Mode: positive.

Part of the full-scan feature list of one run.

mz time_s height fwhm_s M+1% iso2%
687.487 2587 2.2e4 270 - -
697.481 2589 2.2e4 135 - -
249.206 2589 1.7e4 108 - -
1104.706 2591 1.4e4 90 - -
782.554 2591 1.2e4 24 - -
693.419 2591 8.5e3 22 - -
591.498 2593 5.0e4 140 - -
188.019 2593 2.5e4 18 - -
338.342 2593 2.1e4 39 - -
342.741 2593 1.3e4 111 - -
223.468 2593 9.4e3 18 - -
308.000 2595 2.7e4 36 - -
932.609 2595 1.6e4 113 73 -
117.589 2595 1.1e4 41 - -
545.944 2595 1.1e4 22 - -
541.281 2597 2.8e4 14 - -
574.491 2597 2.3e4 229 - -
782.531 2597 1.6e4 150 - -
1125.610 2597 1.1e4 30 - -
189.020 2597 1.0e4 10 - -
379.046 2597 9.0e3 30 - -
1123.717 2599 2.6e4 82 - -
712.489 2599 1.4e4 16 - -
686.499 2599 1.1e4 84 - -
266.232 2601 3.4e4 20 - -
782.591 2601 8.5e3 34 - -
1147.756 2603 1.1e4 10 - -
562.343 2603 1.1e4 41 - -
745.502 2605 3.1e4 406 - -
188.019 2605 2.5e4 14 - -
610.306 2605 1.1e4 61 - -
762.529 2605 9.2e3 34 - -
836.537 2607 2.1e4 105 - -
1095.572 2607 1.3e4 37 - -
617.382 2607 1.2e4 18 - -
673.480 2607 1.1e4 33 - -
376.021 2607 1.1e4 12 - -
304.646 2607 9.3e3 16 - -
381.035 2608 3.5e4 14 - -
541.281 2608 3.2e4 31 - -
189.018 2608 1.6e4 42 - -
405.196 2608 9.3e3 22 - -
685.496 2610 2.1e4 305 - -
378.018 2610 1.8e4 24 - -
710.470 2610 1.3e4 63 - -
1119.768 2610 1.0e4 66 - -
391.284 2610 9.1e3 26 - -
266.232 2612 2.9e4 24 - -
188.019 2612 2.5e4 16 - -
1320.780 2612 1.0e4 12 - -
223.462 2612 9.3e3 32 - -
117.589 2614 1.3e4 39 - -
702.524 2614 1.1e4 10 - -
573.487 2616 3.3e4 499 - -
748.475 2616 1.3e4 26 - -
709.467 2618 1.6e4 8 - -
1139.570 2618 1.4e4 16 - -
377.047 2618 1.0e4 30 - -
1123.535 2618 9.5e3 26 - -
864.325 2618 9.4e3 8 - -
1319.766 2618 9.2e3 20 - -
389.111 2618 8.7e3 10 - -
655.397 2620 1.6e4 62 - -
712.465 2620 1.0e4 18 - -
537.150 2620 1.0e4 12 - -
698.484 2622 1.1e4 39 - -
938.535 2622 8.5e3 10 - -
609.238 2624 1.1e4 39 - -
685.451 2626 3.1e4 404 - -
308.000 2626 2.6e4 21 - -
811.401 2626 1.9e4 41 - -
1101.630 2626 1.5e4 57 - -
1125.618 2626 1.0e4 43 - -
741.470 2626 8.7e3 31 - -
1102.618 2628 1.5e4 171 - -
704.513 2628 1.3e4 55 - -
727.452 2628 8.5e3 12 - -
721.444 2630 1.4e4 144 - -
784.576 2630 1.1e4 60 - -
726.472 2630 9.9e3 45 - -
709.510 2632 1.3e4 71 - -
835.487 2632 9.0e3 21 - -
955.561 2634 2.6e4 75 - -
614.497 2634 9.5e3 13 - -
480.157 2636 2.4e4 97 - -
223.465 2636 1.8e4 21 - -
762.528 2636 1.2e4 17 - -
672.467 2638 1.8e4 17 - -
932.577 2638 8.7e3 50 - -
382.029 2640 3.1e4 84 - -
188.019 2640 2.7e4 25 - -
540.604 2640 8.6e3 15 - -
778.499 2642 8.9e3 11 - -
376.022 2644 1.8e4 33 - -
757.525 2644 1.3e4 33 - -
767.486 2644 1.1e4 15 - -
614.474 2644 9.9e3 10 - -
1101.616 2645 1.9e4 90 - -
253.086 2645 1.5e4 10 - -
782.554 2645 1.3e4 50 - -
